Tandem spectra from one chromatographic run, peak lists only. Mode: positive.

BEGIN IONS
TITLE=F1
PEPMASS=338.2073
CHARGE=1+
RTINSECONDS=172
84.0811 17
99.0807 6
126.1026 25
177.0547 9
232.1441 27
288.1702 100
289.1733 13
295.1186 8
306.1803 5
320.1960 15
END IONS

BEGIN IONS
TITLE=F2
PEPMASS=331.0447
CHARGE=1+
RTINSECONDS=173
271.0231 15
299.0181 100
300.0222 14
315.0129 6
316.0207 51
317.0242 6
331.0442 55
END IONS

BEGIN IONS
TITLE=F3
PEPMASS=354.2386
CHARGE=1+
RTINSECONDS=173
84.0811 3
114.0914 3
126.1023 3
142.0973 13
296.1961 8
310.2118 10
322.2121 5
336.2275 33
337.2317 6
354.2381 100
END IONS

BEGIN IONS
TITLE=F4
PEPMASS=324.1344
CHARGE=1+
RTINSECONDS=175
96.0810 4
126.1026 2
258.0869 13
264.0887 3
279.1124 14
280.1164 2
281.0909 2
307.1072 26
308.1101 4
324.1339 100
END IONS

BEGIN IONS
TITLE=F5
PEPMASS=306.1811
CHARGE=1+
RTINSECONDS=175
84.0811 4
109.0762 4
222.1231 5
232.1441 27
246.1600 4
260.1750 4
278.1857 5
288.1702 100
289.1735 15
306.1836 36
END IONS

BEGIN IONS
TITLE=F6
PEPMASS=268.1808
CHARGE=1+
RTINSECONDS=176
74.0969 100
75.1003 4
175.1227 13
195.0915 46
196.0949 5
268.1804 14
END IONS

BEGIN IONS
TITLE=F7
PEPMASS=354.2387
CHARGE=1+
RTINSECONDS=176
99.0806 3
142.0973 12
180.1131 2
296.1964 7
310.2121 10
311.2149 1
322.2122 4
336.2277 32
337.2318 6
354.2382 100
END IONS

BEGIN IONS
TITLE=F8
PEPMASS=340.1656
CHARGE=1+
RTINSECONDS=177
84.0811 8
105.0336 100
114.0914 8
126.1025 9
151.0747 4
281.1157 4
294.1595 43
295.1624 6
321.2354 4
322.1546 17
END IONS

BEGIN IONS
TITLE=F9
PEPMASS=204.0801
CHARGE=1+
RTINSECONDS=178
67.0547 4
83.0482 6
84.0811 20
97.0636 11
108.0681 6
109.0761 14
125.0947 11
126.1027 7
162.0328 5
204.0798 100
END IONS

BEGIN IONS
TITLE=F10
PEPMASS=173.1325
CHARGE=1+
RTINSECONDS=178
105.0699 2
117.0697 2
119.0855 4
131.0853 50
132.0887 4
144.0932 2
145.1009 15
149.9403 2
158.1086 14
173.1321 100
END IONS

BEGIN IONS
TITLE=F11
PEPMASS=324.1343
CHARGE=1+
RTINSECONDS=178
67.0547 2
126.1026 3
258.0869 14
264.0886 3
279.1122 15
280.1154 2
291.1530 2
307.1073 25
308.1102 4
324.1340 100
END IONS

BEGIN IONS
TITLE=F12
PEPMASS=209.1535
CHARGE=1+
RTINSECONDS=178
107.0856 8
109.0649 100
109.1012 7
123.0804 13
135.0803 22
151.1115 18
173.1322 8
191.1427 27
203.9379 7
209.1535 7
END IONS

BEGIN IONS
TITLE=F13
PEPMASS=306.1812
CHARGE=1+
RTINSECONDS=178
84.0811 5
109.0761 6
222.1234 6
232.1441 33
260.1755 5
278.1861 6
288.1702 100
289.1338 4
289.1736 14
306.1808 44
END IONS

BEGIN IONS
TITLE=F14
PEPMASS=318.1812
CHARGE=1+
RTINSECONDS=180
84.0811 5
150.1022 3
190.1338 3
232.1684 3
248.1025 29
249.1059 3
274.1908 85
275.1939 11
318.1806 100
END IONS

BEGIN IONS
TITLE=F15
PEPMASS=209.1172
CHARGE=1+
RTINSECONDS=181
67.0547 34
79.0546 54
81.0703 45
83.0859 29
93.0701 86
95.0858 100
107.0856 71
135.1166 83
145.1010 65
163.1114 48
END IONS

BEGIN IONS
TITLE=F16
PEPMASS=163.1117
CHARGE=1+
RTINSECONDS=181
79.0546 33
84.9600 32
93.0701 55
105.0700 20
107.0857 49
117.0699 30
121.0648 22
135.1166 35
145.1009 63
163.1114 100
END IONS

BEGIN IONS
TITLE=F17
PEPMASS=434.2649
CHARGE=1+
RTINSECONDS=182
64.0785 1
84.0813 1
123.0554 1
126.1025 2
190.1335 10
191.1372 1
350.2063 1
416.2538 12
417.2576 3
434.2644 100
END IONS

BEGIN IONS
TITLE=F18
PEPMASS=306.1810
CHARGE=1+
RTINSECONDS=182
64.0288 3
109.0760 3
222.1233 5
232.1439 28
260.1750 4
278.1859 4
288.1700 100
289.1735 14
306.1812 32
END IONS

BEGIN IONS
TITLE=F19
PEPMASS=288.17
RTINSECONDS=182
55.9350 2
84.0811 2
131.0490 6
165.9709 2
195.0913 14
222.1233 6
243.1490 2
260.1753 17
261.1780 2
288.1709 100
END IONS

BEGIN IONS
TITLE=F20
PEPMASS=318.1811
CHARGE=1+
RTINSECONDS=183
84.0812 10
126.1024 7
166.0971 4
190.1342 3
206.1284 6
248.1027 32
274.1910 88
275.1944 12
285.1787 18
318.1808 100
END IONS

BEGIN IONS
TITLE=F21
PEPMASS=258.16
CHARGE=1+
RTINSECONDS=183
67.0547 2
84.0812 2
192.1127 2
227.1180 1
230.1648 12
231.1680 1
241.1340 2
243.1363 36
244.1394 4
258.1597 100
END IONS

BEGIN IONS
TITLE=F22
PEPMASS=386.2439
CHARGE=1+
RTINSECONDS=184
57.0705 14
84.0810 13
125.0597 47
163.1115 91
166.0973 25
181.1221 100
204.1130 60
205.1198 15
221.1533 23
386.2441 85
END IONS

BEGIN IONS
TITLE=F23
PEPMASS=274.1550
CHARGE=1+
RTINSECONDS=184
84.0811 10
105.0702 12
119.0856 11
133.1011 12
147.1167 14
161.1325 8
218.1651 9
246.1599 100
247.1634 13
274.1546 73
END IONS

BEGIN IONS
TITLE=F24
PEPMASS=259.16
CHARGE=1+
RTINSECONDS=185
84.0811 5
192.1130 7
194.0924 5
227.1172 5
230.1651 34
231.1687 11
241.1325 5
243.1363 100
244.1397 32
259.1631 96
END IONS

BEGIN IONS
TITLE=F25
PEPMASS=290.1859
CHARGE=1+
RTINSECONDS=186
84.0812 11
138.1276 4
154.1225 2
181.1334 4
192.1131 4
244.1810 3
245.1639 3
262.1911 15
272.1754 6
290.1859 100
END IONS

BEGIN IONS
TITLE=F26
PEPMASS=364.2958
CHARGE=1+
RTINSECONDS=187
60.0562 100
81.0703 17
93.0702 54
107.0857 37
126.1026 13
135.1167 23
194.1650 45
212.1752 22
346.2844 11
364.2954 19
END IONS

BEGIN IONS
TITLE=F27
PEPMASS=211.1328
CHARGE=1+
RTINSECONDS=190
67.0548 32
81.0703 90
91.0545 38
105.0700 46
119.0855 54
121.1012 33
123.1168 42
147.1166 100
157.1009 36
175.1114 26
END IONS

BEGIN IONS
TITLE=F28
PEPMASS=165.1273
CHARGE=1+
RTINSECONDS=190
67.0548 17
81.0703 44
91.0545 21
93.0701 24
105.0700 38
107.0857 21
119.0855 37
121.1012 54
147.1166 89
165.1271 100
END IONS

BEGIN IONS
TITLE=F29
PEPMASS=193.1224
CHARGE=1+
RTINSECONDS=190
91.0545 28
97.0650 20
105.0700 20
119.0856 25
133.1010 39
147.1166 86
149.0958 24
157.1009 69
175.1115 100
193.1220 53
END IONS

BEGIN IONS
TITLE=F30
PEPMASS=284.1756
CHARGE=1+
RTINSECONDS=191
57.0341 12
67.0548 16
81.0703 45
91.0546 10
105.0701 17
119.0855 16
121.1012 14
123.1169 23
147.1166 47
284.1753 100
END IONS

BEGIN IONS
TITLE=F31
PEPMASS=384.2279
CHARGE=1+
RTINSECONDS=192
214.1335 25
215.1369 2
246.1597 3
300.1709 5
301.1644 5
338.2220 9
356.2327 7
366.2171 31
367.2224 5
384.2274 100
END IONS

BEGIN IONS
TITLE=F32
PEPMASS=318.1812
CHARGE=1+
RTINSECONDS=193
84.0811 5
150.1024 3
190.1340 3
232.1690 4
248.1026 23
256.1803 4
274.1909 90
275.1942 12
318.1809 100
END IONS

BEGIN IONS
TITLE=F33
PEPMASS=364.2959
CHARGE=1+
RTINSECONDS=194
60.0562 100
63.9757 40
84.0811 20
85.0652 50
93.0701 47
107.0856 39
126.1026 29
135.1166 21
194.1645 23
212.1753 21
END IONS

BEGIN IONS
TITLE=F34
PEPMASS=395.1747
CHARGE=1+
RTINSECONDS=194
84.0810 3
98.0966 100
99.0998 3
182.1535 16
311.1165 55
312.1190 5
END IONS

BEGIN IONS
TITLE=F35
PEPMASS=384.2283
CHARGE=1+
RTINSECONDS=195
63.9968 4
64.0005 9
84.0811 6
114.0918 6
126.1025 7
214.1335 33
300.1729 4
366.2171 23
367.2160 4
384.2275 100
END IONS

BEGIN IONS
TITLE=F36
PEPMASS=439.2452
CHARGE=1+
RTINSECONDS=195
271.1546 11
299.1498 4
331.1758 100
332.1789 14
439.2445 24
END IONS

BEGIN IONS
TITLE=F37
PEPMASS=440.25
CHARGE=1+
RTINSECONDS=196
271.1547 14
272.1579 4
299.1495 4
331.1759 100
332.1788 43
333.1812 4
440.2472 15
END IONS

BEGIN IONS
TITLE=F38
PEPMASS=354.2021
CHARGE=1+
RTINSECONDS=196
84.0811 27
126.1025 100
127.1062 4
141.0907 3
169.0856 21
END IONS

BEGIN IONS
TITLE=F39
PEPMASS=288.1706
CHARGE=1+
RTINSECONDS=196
63.9590 2
195.0918 2
218.0921 11
219.0957 1
222.1233 6
245.1524 1
246.1590 1
260.1754 7
270.1598 8
288.1700 100
END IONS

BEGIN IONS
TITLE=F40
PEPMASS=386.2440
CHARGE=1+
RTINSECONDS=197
64.0359 1
67.0546 1
126.1023 1
229.1208 1
230.1281 1
302.1860 3
351.2049 1
368.2329 10
369.2235 2
386.2434 100
END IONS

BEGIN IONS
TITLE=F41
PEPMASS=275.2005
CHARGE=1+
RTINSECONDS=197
67.0547 31
81.0702 43
91.0545 40
105.0700 83
107.0857 39
119.0855 69
133.1010 100
145.1009 33
147.1166 71
275.2001 95
END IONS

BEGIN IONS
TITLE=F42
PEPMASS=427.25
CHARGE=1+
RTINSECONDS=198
126.1025 9
204.1130 12
206.1284 6
220.1077 8
221.1111 4
258.1595 4
276.1702 100
277.1735 13
END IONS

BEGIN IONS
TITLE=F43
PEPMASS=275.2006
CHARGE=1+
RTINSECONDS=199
81.0703 32
91.0545 33
93.0702 28
105.0701 63
107.0857 30
119.0856 56
133.1010 78
147.1166 50
192.1129 35
275.1973 100
END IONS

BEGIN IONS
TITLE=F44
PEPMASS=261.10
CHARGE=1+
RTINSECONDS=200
216.0651 13
217.0682 4
227.0573 100
228.0607 33
229.0629 3
244.0600 4
245.0678 63
246.0712 24
END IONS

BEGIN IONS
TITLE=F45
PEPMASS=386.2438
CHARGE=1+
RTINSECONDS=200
84.0812 3
126.1027 2
137.0597 1
152.0816 1
229.1210 1
230.1287 1
302.1866 3
368.2328 11
369.2199 2
386.2435 100
END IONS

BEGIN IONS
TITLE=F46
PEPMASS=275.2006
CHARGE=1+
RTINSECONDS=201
81.0703 43
91.0546 42
93.0702 34
95.0859 32
105.0701 65
107.0857 32
119.0857 66
133.1011 100
147.1166 65
208.1440 42
END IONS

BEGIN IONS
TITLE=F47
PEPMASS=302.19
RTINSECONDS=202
208.1079 6
218.1290 12
236.1031 6
245.1156 26
246.1192 5
260.1391 22
274.1551 26
284.1758 100
285.1788 16
302.1861 69
END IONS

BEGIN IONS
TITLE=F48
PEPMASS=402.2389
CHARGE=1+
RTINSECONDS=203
84.0813 11
126.1028 10
164.0818 16
204.1130 54
232.1445 21
326.1848 8
366.2177 19
384.2279 100
385.2316 19
402.2393 46
END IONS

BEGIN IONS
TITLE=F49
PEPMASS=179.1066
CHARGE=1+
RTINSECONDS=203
93.0702 23
105.0701 14
107.0858 49
121.0649 18
133.1012 100
150.9510 11
155.9747 13
161.0960 60
174.9850 14
179.1065 86
END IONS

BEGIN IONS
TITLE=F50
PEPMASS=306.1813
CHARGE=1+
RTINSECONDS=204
190.1337 97
191.1370 8
216.1129 11
217.1208 5
218.1284 8
246.1237 6
260.1751 5
270.1596 4
288.1703 25
306.1811 100
END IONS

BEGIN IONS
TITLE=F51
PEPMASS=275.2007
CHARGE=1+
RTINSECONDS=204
81.0703 50
91.0545 47
93.0701 38
95.0858 42
105.0701 80
107.0856 32
119.0856 82
133.1010 88
147.1166 77
275.1995 100
END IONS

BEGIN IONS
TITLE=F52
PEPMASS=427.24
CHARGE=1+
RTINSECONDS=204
152.0818 7
206.1286 14
207.1318 10
220.1078 21
221.1111 18
276.1702 100
277.1732 11
344.1709 6
408.2215 10
427.2451 5
END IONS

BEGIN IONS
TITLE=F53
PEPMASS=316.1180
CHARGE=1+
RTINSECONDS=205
286.0707 100
287.0741 12
301.0942 20
316.1177 10
END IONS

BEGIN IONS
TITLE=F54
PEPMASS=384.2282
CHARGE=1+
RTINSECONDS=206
64.0501 5
96.0810 6
214.1334 4
298.1551 3
300.1700 3
349.1889 3
356.2332 5
366.2170 27
367.2066 5
384.2276 100
END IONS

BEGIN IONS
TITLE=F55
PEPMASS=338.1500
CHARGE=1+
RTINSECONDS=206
305.1152 20
320.1387 100
321.1420 15
END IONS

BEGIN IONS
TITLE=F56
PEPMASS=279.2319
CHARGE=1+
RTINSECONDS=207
67.0548 67
69.0704 33
81.0703 100
93.0701 30
95.0858 88
107.0856 24
109.1013 54
121.1011 31
123.1168 25
149.0232 29
END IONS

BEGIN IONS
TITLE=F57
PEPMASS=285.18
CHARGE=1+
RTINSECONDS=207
216.1126 13
218.1284 16
239.1539 15
241.1340 6
242.1281 12
243.1327 6
258.1590 6
267.1485 26
268.1491 9
285.1783 100
END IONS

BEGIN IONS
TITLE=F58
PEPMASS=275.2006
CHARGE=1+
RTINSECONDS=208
81.0702 34
91.0545 52
93.0701 30
95.0857 32
105.0699 82
107.0856 35
119.0855 82
133.1009 100
147.1166 79
275.1997 99
END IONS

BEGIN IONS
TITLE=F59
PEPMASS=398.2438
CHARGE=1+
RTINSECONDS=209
314.1857 5
352.2377 13
353.2434 2
362.2211 2
363.2062 2
370.2483 17
371.2519 4
380.2326 44
381.2371 9
398.2432 100
END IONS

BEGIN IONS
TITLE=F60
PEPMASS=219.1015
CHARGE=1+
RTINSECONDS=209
129.0695 14
131.0854 25
141.0697 17
157.0644 19
159.0802 30
169.0642 13
174.0672 47
189.0907 100
201.0906 46
219.1012 42
END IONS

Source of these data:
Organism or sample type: Euphorbiaceae
MS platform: Q-Exactive Plus
Preparation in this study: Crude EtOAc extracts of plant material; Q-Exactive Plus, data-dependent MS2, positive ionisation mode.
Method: Q-Exactive Plus, ddMS2, positive mode
Material: plant crude extract
Setting: New Caledonia
Extract: ethyl acetate
Study: New Caledonian Euphorbiaceae part1
